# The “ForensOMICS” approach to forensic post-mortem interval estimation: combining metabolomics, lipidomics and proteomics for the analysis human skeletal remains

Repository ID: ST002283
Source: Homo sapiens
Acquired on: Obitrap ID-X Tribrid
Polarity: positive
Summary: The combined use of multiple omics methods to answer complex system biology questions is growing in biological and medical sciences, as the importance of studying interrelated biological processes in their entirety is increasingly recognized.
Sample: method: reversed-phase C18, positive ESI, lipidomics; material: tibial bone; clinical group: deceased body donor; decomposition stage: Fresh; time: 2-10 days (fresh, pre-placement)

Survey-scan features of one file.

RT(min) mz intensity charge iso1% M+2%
10.46 859.1048 2.5e5 - - -
10.47 857.6000 1.3e6 - - -
10.47 920.3122 1.2e6 1 70 89
10.47 1036.7722 9.0e5 - - -
10.47 738.6591 8.4e5 1 54 -
10.47 974.8377 8.0e5 1 65 -
10.47 756.5357 7.2e5 - - -
10.47 800.5620 6.3e5 - - -
10.47 1008.7415 5.4e5 - - -
10.47 721.5788 5.4e5 - - -
10.47 733.6236 4.5e5 - - -
10.47 541.4517 3.9e5 - - -
10.47 822.5746 3.9e5 - - -
10.47 656.5318 2.7e5 - - -
10.47 391.3433 2.6e5 - - -
10.47 835.6237 2.5e5 - - -
10.48 671.5776 1.7e6 1 45 12
10.48 695.7034 1.4e6 1 54 -
10.48 706.6145 1.2e6 1 52 -
10.48 829.7289 9.8e5 1 65 -
10.48 879.6127 7.4e5 - - -
10.48 1124.8252 7.2e5 1 60 -
10.48 836.5898 6.6e5 - - -
10.48 1010.8405 6.6e5 1 88 -
10.48 868.7567 4.0e5 - - -
10.48 840.7285 4.0e5 1 70 -
10.48 679.7081 3.8e5 - - -
10.48 367.2704 2.9e5 - - -
10.51 857.7513 1.2e6 - - -
10.52 764.6758 1.5e6 1 51 -
10.52 724.6614 5.5e5 1 60 -
10.52 866.7405 4.8e5 - - -
10.52 867.7468 4.4e5 - - -
10.52 599.5042 3.1e5 - - -
10.52 476.3078 3.0e5 - - -
10.52 492.3647 2.6e5 - - -
10.52 646.9722 2.6e5 - - -
10.53 772.6468 4.5e5 1 74 -
10.53 749.5404 3.9e5 - - -
10.53 690.9971 3.2e5 - - -
10.53 922.6689 3.2e5 - - -
10.53 1184.8462 2.8e5 - - -
10.53 839.7524 2.6e5 - - -
10.54 593.0888 4.3e5 - - -
10.54 900.7652 3.8e5 1 71 -
10.54 1022.8950 3.3e5 - - -
10.54 800.6750 3.2e5 - - -
10.55 727.6247 8.5e5 1 51 -
10.55 713.6545 6.1e5 - - -
10.55 810.7195 3.1e5 1 77 -
10.55 497.3892 2.9e5 - - -
10.55 648.6666 2.8e5 - - -
10.56 836.7345 1.5e6 1 59 -
10.56 858.7547 4.0e5 - - -
10.56 395.3574 3.4e5 - - -
10.56 491.8770 3.0e5 - - -
10.56 607.7652 2.6e5 - - -
10.57 1054.2977 1.8e6 - - -
10.57 872.7717 9.8e5 1 50 -
10.57 894.7753 7.3e5 1 52 -
10.57 924.1399 4.9e5 - - -
10.57 993.7498 4.8e5 - - -
10.57 1084.3260 4.7e5 - - -
10.57 1083.3255 3.9e5 - - -
10.57 1082.3234 3.6e5 - - -
10.57 817.6447 3.4e5 - - -
10.57 488.3599 3.4e5 - - -
10.57 629.5038 3.3e5 - - -
10.57 760.5794 2.8e5 - - -
10.57 704.5446 2.6e5 - - -
10.57 746.5274 2.6e5 - - -
10.57 443.3377 2.4e5 - - -
10.57 616.4905 2.4e5 - - -
10.58 798.6617 1.0e6 1 55 -
10.58 880.1150 7.4e5 2 76 -
10.58 898.7876 6.8e5 1 80 -
10.58 826.6923 6.7e5 1 44 -
10.58 921.8002 6.6e5 1 78 -
10.58 791.6957 5.8e5 1 31 -
10.58 928.7962 5.3e5 - - -
10.58 1140.8198 4.3e5 - - -
10.58 887.6101 4.3e5 - - -
10.58 585.4427 3.9e5 - - -
10.58 1097.7975 3.5e5 - - -
10.58 833.6404 3.1e5 - - -
10.58 612.4278 2.8e5 - - -
10.58 1185.8492 2.7e5 - - -
10.58 845.7231 2.7e5 - - -
10.58 965.7187 2.6e5 - - -
10.58 1053.7713 2.5e5 - - -
10.60 577.5198 2.6e5 - - -
10.61 790.6919 1.3e6 - - -
10.61 994.8440 1.2e6 - - -
10.61 948.8248 9.5e5 1 71 -
10.61 749.0394 5.7e5 - - -
10.61 524.3757 4.8e5 3 57 -
10.61 824.6773 4.5e5 1 57 -
10.61 815.0790 3.3e5 - - -
10.61 668.9850 2.9e5 - - -
10.63 995.8481 9.9e5 - - -
10.63 592.7553 6.2e5 - - -
10.63 972.7715 4.3e5 - - -
10.63 867.7054 4.2e5 1 53 -
10.63 963.7594 4.0e5 - - -
10.63 636.4469 3.9e5 - - -
10.63 690.9975 3.3e5 - - -
10.63 722.6455 3.2e5 - - -
10.63 1009.7449 2.9e5 - - -
10.64 871.7390 1.9e6 1 40 14
10.64 986.8367 1.8e6 1 55 -
10.64 788.6774 1.5e6 1 60 -
10.64 816.7077 8.7e5 1 50 -
10.64 685.5547 8.1e5 1 54 -
10.64 646.6507 4.8e5 1 52 -
10.64 597.7524 3.4e5 - - -
10.64 568.7360 3.2e5 - - -
10.64 448.3389 3.2e5 - - -
10.64 938.7339 2.5e5 - - -
10.65 652.6613 1.7e6 - - -
10.65 858.6030 5.2e5 - - -
10.65 558.4183 3.2e5 - - -
10.65 583.4109 2.9e5 - - -
10.65 962.7477 2.7e5 - - -
10.68 653.6648 6.7e5 - - -
10.69 897.7529 2.0e6 1 57 -
10.69 919.7361 1.8e6 - - -
10.69 910.8005 1.5e6 - - -
10.69 893.7209 1.4e6 - - -
10.69 712.5095 9.8e5 - - -
10.69 814.6927 9.1e5 1 61 -
10.69 842.7229 4.4e5 1 66 -
10.69 878.7806 4.2e5 1 54 -
10.69 961.7444 4.0e5 - - -
10.69 950.8345 3.6e5 - - -
10.69 971.7666 3.1e5 - - -
10.69 577.5203 2.6e5 - - -
10.69 558.4482 2.5e5 - - -
10.71 737.6642 3.9e5 - - -
10.71 673.5927 3.3e5 - - -
10.72 933.8324 5.4e5 - - -
10.72 906.8096 4.1e5 1 44 -
10.72 935.7201 2.6e5 - - -
10.72 648.6651 2.4e5 - - -
10.73 664.6614 1.8e6 1 47 11
10.73 904.7970 1.2e6 - - -
10.73 913.7486 8.6e5 - - -
10.73 686.6434 2.6e5 - - -
10.77 920.7407 1.0e6 - - -
10.77 894.7257 8.1e5 - - -
10.77 971.8464 1.4e6 - - -
10.77 994.3311 8.0e5 1 88 107
10.77 932.8283 7.4e5 - - -
10.77 750.6617 5.7e5 - - -
10.77 911.8058 5.3e5 - - -
10.77 724.6467 4.3e5 1 56 -
10.77 727.6246 4.1e5 1 51 -
10.77 779.6963 3.0e5 - - -
10.80 383.3323 4.1e5 - - -
10.80 752.6755 3.4e5 - - -
10.80 751.6652 3.4e5 - - -
10.80 554.4640 3.2e5 - - -
10.81 651.1229 2.5e5 - - -
10.82 778.6927 4.0e5 - - -
10.83 945.7512 8.5e5 1 61 -
10.83 905.8006 6.9e5 - - -
10.83 607.7649 3.5e5 - - -
10.83 989.7775 2.8e5 - - -
10.83 627.1032 2.6e5 3 89 -
10.83 877.7694 2.5e5 - - -
10.84 1012.8546 7.4e5 1 72 35
10.84 976.8534 5.5e5 - - -
10.84 895.8136 4.7e5 - - -
10.84 583.0769 2.9e5 - - -
10.84 1159.3441 2.9e5 - - -
10.84 572.4641 2.8e5 - - -
10.84 776.6777 2.4e5 1 62 -
10.85 868.7610 2.4e5 - - -
10.86 1128.3165 1.8e6 - - -
10.86 988.8530 1.3e6 1 67 -
10.86 947.7671 5.4e5 - - -
10.86 708.6304 4.5e5 1 51 -
10.86 931.8165 4.2e5 - - -
10.86 876.7662 3.9e5 - - -
10.86 1156.3433 3.9e5 - - -
10.86 649.5926 2.6e5 1 55 -
10.86 869.7624 2.5e5 - - -
10.87 712.6604 8.8e5 1 50 17
10.87 1157.3454 4.9e5 1 85 -
10.87 977.8573 3.8e5 1 49 -
10.87 955.7368 3.8e5 1 61 -
10.87 903.7848 2.7e5 - - -
10.87 843.7255 2.4e5 - - -
10.92 894.8071 1.4e6 - - -
10.92 930.8127 6.0e5 - - -
10.92 949.7847 4.8e5 - - -
10.93 972.8572 1.4e6 - - -
10.93 857.7598 6.7e5 1 58 -
10.93 840.7084 6.1e5 1 41 -
10.93 710.6456 6.1e5 1 66 -
10.93 885.7831 2.7e5 - - -
10.94 554.0605 3.6e5 - - -
10.94 800.7499 3.4e5 1 70 -
10.94 717.6017 2.5e5 - - -
10.94 740.6745 1.9e6 1 49 13
10.95 636.6665 9.7e5 1 63 -
10.97 896.7906 1.3e6 1 53 -
10.97 996.8589 1.1e6 1 71 -
10.97 884.7795 7.8e5 - - -
10.97 974.7928 3.0e5 - - -
10.97 973.7832 2.6e5 - - -
10.97 873.7163 2.6e5 - - -
10.98 678.6773 1.7e6 1 49 13
10.98 868.7599 1.2e6 1 62 24
10.98 922.8090 1.1e6 1 48 30
10.98 894.7737 1.0e6 1 75 -
10.98 973.8624 7.8e5 - - -
10.98 743.6174 7.2e5 1 49 -
10.98 660.6668 3.0e5 - - -
10.98 662.6816 2.6e5 - - -
10.98 436.3645 2.5e5 - - -
10.98 700.6594 2.4e5 - - -
10.99 594.4464 7.6e5 - - -
10.99 621.7713 5.2e5 - - -
10.99 469.3621 4.2e5 - - -
10.99 950.7886 2.7e5 - - -
11.01 709.5166 5.2e5 - - -
11.01 553.7260 4.6e5 - - -
11.01 713.0111 2.9e5 - - -
11.01 607.7648 2.7e5 - - -
11.02 769.6330 1.2e6 1 57 16
11.02 838.7501 1.1e6 1 66 16
11.02 837.0914 3.7e5 - - -
11.02 483.8797 3.5e5 - - -
11.02 761.5476 3.4e5 - - -
11.02 774.6620 3.2e5 1 67 -
11.02 563.7384 3.2e5 - - -
11.02 480.3908 2.7e5 - - -
11.02 1009.7456 2.6e5 - - -
11.02 804.5687 2.5e5 - - -
11.03 826.6931 7.7e5 1 80 -
11.03 854.7243 5.4e5 - - -
11.03 568.7360 3.5e5 - - -
11.03 597.7520 2.6e5 - - -
11.04 895.7376 1.8e6 1 74 -
11.04 795.6485 1.3e6 1 47 20
11.04 869.7213 1.0e6 1 54 18
11.04 750.6407 8.7e5 1 50 -
11.04 778.6723 7.7e5 1 44 -
11.04 874.7864 2.8e5 1 76 -
11.05 968.1679 2.4e5 - - -
11.06 855.7285 3.0e5 - - -
11.07 1069.3511 7.3e5 1 91 58
11.07 1068.3505 6.6e5 - - -
11.12 921.7534 2.0e6 1 68 -
11.12 821.6641 1.8e6 1 46 15
11.12 872.7626 8.5e5 - - -
11.12 847.6792 7.3e5 1 63 -
11.12 952.8343 6.5e5 - - -
11.12 593.0892 4.6e5 - - -
11.12 776.7504 4.2e5 - - -
11.12 598.0867 3.9e5 - - -
11.12 524.7099 3.7e5 - - -
11.12 911.7111 3.6e5 - - -
11.12 519.3782 3.5e5 3 58 -
11.12 568.4018 3.3e5 - - -
11.12 665.7981 3.2e5 - - -
11.12 901.8051 3.2e5 - - -
11.12 937.7270 3.2e5 1 52 -
11.12 554.3934 2.9e5 - - -
11.12 885.7822 2.9e5 - - -
11.12 465.3786 2.6e5 - - -
11.12 627.4375 2.5e5 - - -
11.12 735.0241 2.4e5 - - -
11.12 862.7510 2.4e5 - - -
11.13 837.6375 2.7e5 1 75 -
11.14 937.8263 6.6e5 1 65 22
11.14 840.7085 4.5e5 1 66 -
11.15 964.8537 8.5e5 - - -
11.15 422.3854 6.9e5 - - -
11.15 866.7236 5.6e5 1 57 -
11.15 899.7747 4.2e5 - - -
11.15 539.0506 4.0e5 - - -
11.15 673.4955 3.4e5 - - -
11.15 509.7002 3.4e5 - - -
11.15 1002.8695 3.1e5 1 51 -
11.15 873.7660 3.0e5 - - -
11.15 821.8083 3.0e5 - - -
11.15 777.7536 2.9e5 - - -
11.15 978.8646 2.9e5 - - -
11.15 958.8457 2.6e5 - - -
11.17 931.7717 2.5e5 - - -
11.18 724.7188 2.9e5 1 42 -
11.19 367.3373 5.8e5 1 40 -
11.19 802.7655 5.4e5 1 68 -
11.19 892.7395 4.6e5 1 59 -
11.19 781.7110 3.1e5 - - -
11.19 902.8169 2.6e5 - - -
11.19 980.8664 2.4e5 - - -
11.22 752.6770 8.6e5 1 55 -
11.22 926.8165 7.9e5 1 70 -
11.22 954.8478 6.9e5 1 60 -
11.22 847.8228 3.8e5 - - -
11.24 936.8229 1.2e6 - - -
11.24 780.7064 7.2e5 - - -
11.24 900.8008 4.3e5 - - -
11.24 965.8577 4.3e5 - - -
11.24 788.6101 4.0e5 - - -
11.24 907.8157 3.5e5 - - -
11.24 480.4272 2.4e5 - - -
11.25 778.6929 1.5e6 1 51 -
11.25 806.7226 9.9e5 1 58 -
11.25 932.8277 5.9e5 1 78 -
11.25 904.7964 4.5e5 1 73 -
11.25 918.7547 4.1e5 1 76 -
11.25 878.7811 4.0e5 1 67 -
11.25 953.8361 3.4e5 - - -
11.25 963.8423 3.1e5 - - -
11.25 548.5047 2.8e5 - - -
11.25 470.3516 2.5e5 - - -
11.25 712.6529 3.9e5 - - -
11.25 666.1325 2.7e5 - - -
11.26 687.5695 3.0e5 1 63 -
11.27 682.6143 1.3e6 1 53 15
11.28 923.7792 1.7e6 1 75 -
11.28 804.7085 1.6e6 1 52 -
11.28 906.8110 6.0e5 - - -
11.28 369.3530 3.9e5 - - -
11.28 899.7103 3.8e5 1 61 50
11.28 990.8692 3.0e5 1 65 -
11.28 651.1223 2.5e5 - - -
11.29 832.7387 1.3e6 1 51 17
11.29 946.7834 3.6e5 - - -
11.29 944.7705 3.3e5 1 73 -
11.29 972.8001 3.0e5 - - -
11.32 858.7544 9.6e5 1 55 -
11.32 951.8054 8.6e5 1 32 -
11.32 464.3747 5.2e5 - - -
11.32 776.7501 4.8e5 - - -
11.32 998.8744 3.7e5 - - -
11.32 888.1119 3.5e5 - - -
11.32 927.7268 3.0e5 - - -
11.32 436.4008 2.7e5 - - -
11.33 1145.3681 3.2e5 - - -
11.35 824.7475 2.8e5 - - -
11.36 950.8015 1.7e6 - - -
11.36 948.7931 1.5e6 1 65 -
11.36 802.7658 1.3e6 1 62 18
11.36 830.7236 1.2e6 1 62 -
11.36 976.8172 8.7e5 1 65 25
11.36 847.8233 6.5e5 1 58 21
11.36 1142.3690 4.4e5 1 104 -
11.36 974.8734 4.2e5 - - -
11.36 580.4305 3.8e5 - - -
11.36 999.8782 2.5e5 - - -
11.37 949.8622 6.1e5 - - -
11.37 548.3944 5.7e5 - - -
11.37 598.0867 2.6e5 - - -
11.39 856.7395 5.9e5 1 71 -
11.39 884.7707 4.5e5 1 64 -
11.39 815.7978 2.8e5 1 57 -
11.39 488.4840 2.8e5 - - -
11.39 873.6950 5.6e5 1 64 -
11.39 829.7078 2.9e5 - - -
11.41 908.7498 6.6e5 1 74 43
11.42 880.7188 1.2e6 1 66 21
11.42 745.6333 3.6e5 1 57 -
11.43 787.6229 2.7e5 - - -
11.44 771.6483 1.7e6 1 57 15
11.45 813.6384 3.9e5 - - -
11.45 808.7389 3.6e5 1 62 -
11.45 624.9583 2.5e5 - - -
11.46 866.7810 1.3e6 1 59 -
11.46 898.7567 9.6e5 1 29 -
11.46 835.7586 3.8e5 - - -
11.46 946.7886 3.2e5 1 92 -
11.46 638.9738 2.9e5 - - -
11.46 934.8426 2.9e5 - - -
11.46 960.8570 2.7e5 - - -
11.49 563.0692 8.2e5 - - -
11.49 815.0784 3.7e5 - - -
11.49 656.4548 3.5e5 - - -
11.49 923.8390 3.2e5 - - -
11.49 536.4042 2.9e5 - - -
11.50 839.6528 6.9e5 1 52 -
11.50 902.1274 5.5e5 - - -
11.50 554.3933 2.7e5 - - -
11.51 939.7424 3.4e5 - - -
11.52 860.7700 8.8e5 1 67 -
11.52 598.4196 2.6e5 - - -
11.54 945.6521 4.3e5 - - -
11.54 668.9849 2.5e5 - - -
11.55 580.4307 4.1e5 - - -
11.55 828.7085 2.8e5 - - -
11.55 886.7853 8.2e5 - - -
11.55 534.3877 4.3e5 - - -
11.55 1169.8552 3.7e5 - - -
11.55 593.0888 2.8e5 - - -
11.55 929.8363 2.4e5 - - -
11.55 666.4680 2.4e5 - - -
11.55 378.3311 2.4e5 - - -
